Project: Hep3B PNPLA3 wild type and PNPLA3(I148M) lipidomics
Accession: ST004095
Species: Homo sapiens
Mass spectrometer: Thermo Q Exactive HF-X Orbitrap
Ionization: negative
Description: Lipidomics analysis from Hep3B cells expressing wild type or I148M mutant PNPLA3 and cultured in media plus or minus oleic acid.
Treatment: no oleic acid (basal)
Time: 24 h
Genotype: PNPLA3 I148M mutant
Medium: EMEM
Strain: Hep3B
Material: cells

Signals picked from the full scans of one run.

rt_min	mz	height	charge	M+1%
15.46	815.5622	3.5e4	-	-
15.47	859.5870	1.8e5	-	-
15.47	910.6547	1.6e5	-	-
15.47	816.6127	8.1e4	-	-
15.47	914.5502	7.0e4	1	86
15.47	1132.7728	5.6e4	1	97
15.47	1168.7491	3.7e4	-	-
15.47	982.5373	3.6e4	-	-
15.49	808.5869	3.1e5	1	55
15.49	868.6058	2.2e5	1	60
15.49	990.7102	1.7e5	1	65
15.49	1263.8294	1.7e5	1	71
15.49	1246.7647	1.3e5	1	71
15.49	681.5796	8.4e4	1	51
15.49	821.6119	5.9e4	-	-
15.49	720.5893	4.8e4	-	-
15.49	1045.8601	3.6e4	-	-
15.49	743.6344	3.5e4	-	-
15.50	654.5601	9.9e4	-	-
15.50	1437.8447	8.1e4	1	94
15.50	840.6587	6.5e4	1	55
15.50	908.6402	5.6e4	-	-
15.50	618.5832	4.5e4	-	-
15.50	1323.8536	3.5e4	-	-
15.52	678.6042	1.5e5	1	42
15.52	1182.7728	1.2e5	1	56
15.54	890.6390	1.5e5	1	45
15.54	658.4775	3.9e4	-	-
15.54	1463.3334	3.6e4	1	130
15.55	612.5489	6.3e4	-	-
15.55	1044.8570	4.3e4	-	-
15.57	1401.8831	7.3e4	1	71
15.57	730.5761	6.6e4	1	48
15.57	861.5924	4.3e4	-	-
15.58	628.5442	2.0e5	1	35
15.58	655.5635	2.0e5	1	43
15.58	752.5506	1.0e5	1	38
15.58	592.5676	9.2e4	1	34
15.60	1425.8826	1.3e5	1	99
15.60	275.0763	4.1e4	-	-
15.63	1192.7940	2.3e5	1	73
15.64	872.6157	1.7e5	1	61
15.64	1052.6926	9.2e4	1	80
15.66	1154.7781	2.3e5	1	68
15.66	1016.7254	1.6e5	1	65
15.66	827.6003	1.0e5	1	56
15.66	738.5854	4.9e4	-	-
15.66	203.9407	4.0e4	-	-
15.67	644.5982	2.8e5	1	39
15.67	769.6236	1.8e5	1	46
15.67	866.6292	1.2e5	1	49
15.67	703.5906	6.9e4	1	64
15.67	1163.7506	6.4e4	-	-
15.67	648.4694	4.0e4	-	-
15.67	530.3097	3.6e4	-	-
15.67	814.5609	3.4e4	-	-
15.69	810.6016	1.3e5	-	-
15.69	890.6937	1.0e5	1	48
15.69	784.5850	5.5e4	-	-
15.69	645.4475	4.7e4	-	-
15.71	720.5759	2.7e5	1	55
15.71	652.5889	2.1e5	1	41
15.71	764.6034	1.9e5	1	46
15.71	892.6451	1.9e5	1	44
15.71	761.6391	1.8e5	1	44
15.71	808.6671	1.4e5	1	62
15.71	696.6152	9.0e4	-	-
15.71	754.5764	8.9e4	1	38
15.71	697.6180	6.9e4	-	-
15.71	871.6644	6.7e4	-	-
15.71	990.6463	5.7e4	-	-
15.71	215.1285	4.1e4	-	-
15.72	983.6209	4.0e4	-	-
15.72	257.1757	3.6e4	-	-
15.72	681.6132	3.4e4	-	-
15.73	796.5865	1.8e5	-	-
15.73	657.4745	9.9e4	-	-
15.73	592.5676	7.6e4	-	-
15.73	1039.6438	6.4e4	-	-
15.73	211.0972	5.9e4	-	-
15.73	1164.7533	5.7e4	-	-
15.73	723.4976	5.2e4	-	-
15.73	880.6073	4.0e4	-	-
15.75	693.6517	1.8e5	1	53
15.75	792.6129	1.5e5	-	-
15.75	857.5768	1.4e5	-	-
15.75	847.6470	1.2e5	1	58
15.75	778.6377	9.9e4	-	-
15.75	874.6670	9.8e4	-	-
15.75	971.6560	8.7e4	1	73
15.75	727.6480	7.8e4	-	-
15.75	1130.6294	7.5e4	-	-
15.75	1007.8975	6.4e4	1	59
15.75	622.5783	6.2e4	-	-
15.75	1077.6107	4.0e4	1	91
15.75	595.5680	3.7e4	-	-
15.75	1265.6009	3.6e4	-	-
15.75	850.6495	3.4e4	-	-
15.76	1670.3517	1.3e5	1	96
15.76	214.5058	9.2e4	-	-
